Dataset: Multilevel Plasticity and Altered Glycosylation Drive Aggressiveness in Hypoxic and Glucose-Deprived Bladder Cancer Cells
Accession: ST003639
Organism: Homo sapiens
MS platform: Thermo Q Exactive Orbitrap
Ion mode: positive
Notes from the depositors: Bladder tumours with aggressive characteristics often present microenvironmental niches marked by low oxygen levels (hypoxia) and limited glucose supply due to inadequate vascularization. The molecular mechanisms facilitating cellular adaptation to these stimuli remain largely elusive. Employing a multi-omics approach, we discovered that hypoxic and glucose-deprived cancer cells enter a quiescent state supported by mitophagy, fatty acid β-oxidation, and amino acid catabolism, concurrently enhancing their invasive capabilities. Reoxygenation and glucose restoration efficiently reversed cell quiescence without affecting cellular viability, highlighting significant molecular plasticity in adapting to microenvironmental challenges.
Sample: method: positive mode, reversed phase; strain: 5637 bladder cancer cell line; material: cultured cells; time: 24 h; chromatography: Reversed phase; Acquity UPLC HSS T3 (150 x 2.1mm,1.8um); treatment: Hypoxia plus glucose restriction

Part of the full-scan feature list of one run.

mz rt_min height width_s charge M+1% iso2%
114.0956 4.17 5.7e4 10 - - -
149.1172 4.19 7.6e4 27 - - -
167.0706 4.19 7.3e4 9 - - -
289.9268 4.21 7.7e4 36 - - -
225.0293 4.21 7.6e4 14 - - -
213.9830 4.21 6.4e4 10 - - -
162.0996 4.21 6.4e4 12 - - -
528.4983 4.23 7.5e4 10 - - -
101.0796 4.23 6.9e4 9 - - -
91.0251 4.23 6.9e4 16 - - -
318.1182 4.23 5.6e4 7 - - -
108.0009 4.25 1.2e5 166 - - -
191.1040 4.25 1.2e5 26 - - -
329.9329 4.25 9.9e4 155 - - -
175.1118 4.25 6.5e4 21 - - -
154.4859 4.27 1.2e5 82 - - -
199.0294 4.27 9.5e4 61 - - -
156.1383 4.27 8.7e4 77 - - -
114.0594 4.27 6.1e4 20 - - -
89.4849 4.27 5.9e4 20 - - -
326.9204 4.29 1.3e5 187 - - -
186.2218 4.29 8.7e4 7 - - -
127.9540 4.29 6.2e4 9 - - -
125.9644 4.32 1.8e5 302 - - -
113.9702 4.32 9.2e4 14 - - -
392.2875 4.32 7.6e4 12 - - -
125.9913 4.32 7.2e4 10 - - -
135.9796 4.33 2.5e5 35 - - -
136.0162 4.33 2.1e5 32 - - -
220.1823 4.33 1.4e5 477 - - -
140.4883 4.33 7.5e4 16 - - -
141.9137 4.33 5.7e4 10 - - -
151.1118 4.35 3.6e5 82 - - -
133.1013 4.35 3.2e5 66 - - -
181.0285 4.35 1.7e5 219 - - -
177.0911 4.35 1.1e5 90 - - -
197.0009 4.38 3.2e5 296 - - -
298.1098 4.38 1.5e5 5 - - -
200.0830 4.38 1.1e5 112 - - -
190.1589 4.38 9.0e4 69 - - -
281.0946 4.38 8.4e4 21 - - -
111.5413 4.38 7.4e4 19 - - -
266.1725 4.40 3.3e5 6 - - -
198.1853 4.40 2.9e5 6 - - -
182.5991 4.40 2.7e5 6 - - -
323.1641 4.40 2.7e5 6 - - -
180.1747 4.40 2.3e5 6 - - -
162.0858 4.40 1.7e5 6 - - -
208.1696 4.40 1.6e5 6 - - -
163.1481 4.40 1.3e5 7 - - -
190.5852 4.40 1.3e5 7 - - -
181.1587 4.40 1.3e5 11 - - -
412.2456 4.40 1.3e5 5 - - -
227.1642 4.40 1.2e5 6 - - -
209.1537 4.40 1.0e5 44 - - -
113.9702 4.40 9.2e4 11 - - -
379.0838 4.40 8.4e4 13 - - -
117.9599 4.40 7.3e4 26 - - -
117.0060 4.42 7.8e4 19 - - -
104.0091 4.42 6.0e4 10 - - -
268.0631 4.44 1.6e5 5 - - -
252.0908 4.44 1.1e5 5 - - -
104.1075 4.44 7.5e4 10 - - -
191.1431 4.46 6.8e4 10 - - -
113.9599 4.48 1.6e5 37 - - -
170.1177 4.48 1.6e5 10 - - -
154.9838 4.48 1.5e5 42 - - -
225.1095 4.48 6.5e4 31 - - -
102.0617 4.48 6.5e4 13 - - -
182.9767 4.50 7.8e4 14 - - -
125.9817 4.50 7.5e4 15 - - -
202.1019 4.50 7.3e4 15 - - -
163.4910 4.50 6.7e4 10 - - -
136.0389 4.52 1.1e5 42 - - -
74.0330 4.52 7.9e4 14 - - -
143.0451 4.52 7.3e4 9 - - -
155.0105 4.52 7.3e4 6 - - -
97.9693 4.54 3.6e5 316 - - -
195.1380 4.54 2.8e5 11 - - -
192.1748 4.54 1.5e5 10 - - -
269.9210 4.54 1.2e5 157 - - -
190.1263 4.54 1.2e5 7 - - -
213.1488 4.54 1.2e5 10 - - -
162.9495 4.54 7.3e4 15 - - -
110.1049 4.54 6.5e4 17 - - -
233.9666 4.56 1.3e5 89 - - -
302.9139 4.56 9.5e4 72 - - -
179.1431 4.56 9.0e4 38 - - -
193.1588 4.56 7.5e4 17 - - -
169.1224 4.58 3.5e5 24 - - -
327.9182 4.58 3.0e5 248 - - -
155.0015 4.58 1.3e5 12 - - -
197.1537 4.58 1.1e5 329 - - -
130.0435 4.58 7.7e4 24 - - -
143.0452 4.58 7.6e4 15 - - -
135.9792 4.60 2.4e5 63 - - -
109.9897 4.60 1.3e5 140 - - -
252.1360 4.60 1.3e5 14 - - -
182.9194 4.60 8.8e4 132 - - -
110.0269 4.60 8.5e4 5 - - -
